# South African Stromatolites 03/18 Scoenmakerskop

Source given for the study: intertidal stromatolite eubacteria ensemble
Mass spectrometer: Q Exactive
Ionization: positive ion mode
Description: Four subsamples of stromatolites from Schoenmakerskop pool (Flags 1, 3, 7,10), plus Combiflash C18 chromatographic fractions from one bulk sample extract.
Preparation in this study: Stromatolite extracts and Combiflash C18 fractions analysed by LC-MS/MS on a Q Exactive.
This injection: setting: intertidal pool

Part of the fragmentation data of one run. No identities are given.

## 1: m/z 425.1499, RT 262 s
strong (>30%): 425.150
medium (5-30%): 343.132 288.923 220.934 90.977
weak (<5%): 343.094 342.001 216.842 105.069

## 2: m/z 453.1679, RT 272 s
strong (>30%): 453.168
medium (5-30%): 312.262 299.258
weak (<5%): 403.339 256.979 108.140 81.021

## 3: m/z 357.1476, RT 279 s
strong (>30%): 357.147
medium (5-30%): 288.923 220.935 90.977
weak (<5%): 196.084 167.087 127.977 104.893

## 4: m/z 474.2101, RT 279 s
strong (>30%): 405.163
medium (5-30%): 428.178 423.173 387.152
weak (<5%): 410.166 369.144 351.129 133.101

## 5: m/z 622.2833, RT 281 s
strong (>30%): 404.117 318.105
medium (5-30%): 622.284 219.175

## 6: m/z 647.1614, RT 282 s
strong (>30%): 328.041 312.064
medium (5-30%): 343.065 327.087 326.080 91.903
weak (<5%): 319.141 270.832 107.097 91.908

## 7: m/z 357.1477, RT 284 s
strong (>30%): 357.148 220.935 90.977
medium (5-30%): 338.871 288.923 166.965 135.118 91.904
weak (<5%): 117.912

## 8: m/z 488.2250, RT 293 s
strong (>30%): 419.178 401.167
medium (5-30%): 442.194 437.189
weak (<5%): 424.183 383.160 365.145 119.086

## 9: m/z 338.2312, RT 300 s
strong (>30%): 338.230
medium (5-30%): 232.928 116.071
weak (<5%): 311.702 149.982 140.067 138.053 133.065 129.923

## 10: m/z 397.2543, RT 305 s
strong (>30%): 397.256 365.231
medium (5-30%): 379.314 219.175
weak (<5%): 365.277 356.810 340.071 253.193 179.057 167.017 163.854 154.913 119.085

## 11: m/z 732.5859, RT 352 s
strong (>30%): 732.597 645.507 446.384
medium (5-30%): 658.540 391.280 113.060
weak (<5%): 640.379 389.268 363.252 162.113 144.102 142.123 85.029

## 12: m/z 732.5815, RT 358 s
strong (>30%): 645.508 446.384
medium (5-30%): 658.541 113.060
weak (<5%): 671.278 463.428 391.283 369.301 252.855 176.177 162.113 144.102 91.905 85.029

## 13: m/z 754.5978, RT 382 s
strong (>30%): 754.597 680.560 667.528
medium (5-30%): 236.148 91.903
weak (<5%): 360.414 144.102 81.958

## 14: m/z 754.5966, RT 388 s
strong (>30%): 754.597 680.560 667.527
medium (5-30%): 236.150
weak (<5%): 742.915 696.574 689.867 565.521 468.536 213.209 91.905

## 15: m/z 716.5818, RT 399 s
strong (>30%): 716.583 642.543 629.513
medium (5-30%): 547.472
weak (<5%): 685.848 567.982 366.699 162.086 87.006

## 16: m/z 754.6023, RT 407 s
strong (>30%): 754.599 667.528
medium (5-30%): 680.560 236.150
weak (<5%): 651.537 565.520 384.123 360.078 238.186 100.865

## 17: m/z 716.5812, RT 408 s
strong (>30%): 716.580 642.545 629.512
weak (<5%): 215.019

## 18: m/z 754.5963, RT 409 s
strong (>30%): 754.599 667.528
medium (5-30%): 680.560
weak (<5%): 565.510 392.351 236.149 91.902

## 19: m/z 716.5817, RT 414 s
strong (>30%): 716.579 642.545 629.512
weak (<5%): 547.476 333.321 257.175 223.173 121.102 91.903

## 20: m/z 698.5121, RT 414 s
strong (>30%): 698.507 434.275 416.266 236.150
medium (5-30%): 680.511 500.393 482.385 237.152 144.102
weak (<5%): 639.897 528.951 455.303 393.934 384.789 328.136 162.113 76.998

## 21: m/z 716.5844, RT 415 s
strong (>30%): 716.581 642.546 629.512
weak (<5%): 542.208 506.390 281.117 215.999 182.049 151.929 142.945 116.023

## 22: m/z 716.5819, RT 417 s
strong (>30%): 716.583 642.544 629.513
weak (<5%): 309.280 133.855

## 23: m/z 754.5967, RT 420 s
strong (>30%): 754.599 680.559 667.528
medium (5-30%): 565.520
weak (<5%): 236.150 91.904

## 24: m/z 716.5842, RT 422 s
strong (>30%): 716.582 642.543 629.512
weak (<5%): 547.469 427.800 284.879 139.969 91.906

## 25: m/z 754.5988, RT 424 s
strong (>30%): 754.598 680.558 667.528
medium (5-30%): 565.519 236.150
weak (<5%): 675.638 416.787 120.007

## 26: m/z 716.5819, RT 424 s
strong (>30%): 716.581 642.543 629.512
medium (5-30%): 547.471
weak (<5%): 495.919 404.345 131.149 91.902 86.867

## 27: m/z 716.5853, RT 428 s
strong (>30%): 716.581 642.544 629.513
weak (<5%): 621.342 547.474 519.718 471.043 446.867 91.905

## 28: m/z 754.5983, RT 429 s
strong (>30%): 754.599 667.529
medium (5-30%): 680.559 565.519 236.149
weak (<5%): 489.083 392.348 322.306 97.101 89.958 88.890 83.085

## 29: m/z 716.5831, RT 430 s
strong (>30%): 716.580 642.542 629.512
weak (<5%): 547.470 404.346 346.034 344.103 259.288 201.219 77.095

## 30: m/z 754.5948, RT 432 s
strong (>30%): 754.599 667.528
medium (5-30%): 680.561 565.520
weak (<5%): 455.883 419.343 360.657 170.189 118.054 91.905

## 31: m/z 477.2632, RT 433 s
strong (>30%): 413.211 301.086
medium (5-30%): 445.236 398.187 389.176 365.138 357.149 333.112 273.090
weak (<5%): 477.259 438.536 391.154 350.116 166.013 91.905

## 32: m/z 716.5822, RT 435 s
strong (>30%): 716.580 642.547 629.512
weak (<5%): 623.450 547.473 404.346 219.161 209.100 185.971 181.986 91.904

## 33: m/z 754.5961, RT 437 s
strong (>30%): 754.600 667.528
medium (5-30%): 680.557 565.517
weak (<5%): 595.216 392.352 236.149 126.096 118.086

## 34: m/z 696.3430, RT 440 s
strong (>30%): 637.306 581.243 525.180 337.024
medium (5-30%): 469.117 393.086 239.047 236.149 147.117 83.051
weak (<5%): 472.362 460.360 413.055 141.070

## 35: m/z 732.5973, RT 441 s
strong (>30%): 732.592 645.507 446.384
medium (5-30%): 658.538 391.283 389.267 113.060
weak (<5%): 162.113 144.102 85.029

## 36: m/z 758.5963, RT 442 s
strong (>30%): 758.591 671.523
medium (5-30%): 684.555 389.266 113.060
weak (<5%): 417.298 367.286 91.904 85.029

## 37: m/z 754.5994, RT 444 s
strong (>30%): 754.597 680.558 667.528
weak (<5%): 565.518 401.998 281.711 236.150 112.005 91.907

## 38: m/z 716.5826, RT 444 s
strong (>30%): 716.581 642.541 629.512
weak (<5%): 559.571 547.471 316.145 303.259 237.907 93.007

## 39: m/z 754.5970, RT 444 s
strong (>30%): 754.599 680.560 667.528
medium (5-30%): 565.517
weak (<5%): 494.493 236.150

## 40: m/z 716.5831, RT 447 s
strong (>30%): 716.582 642.544 629.512
weak (<5%): 640.834 591.391 547.473 131.934
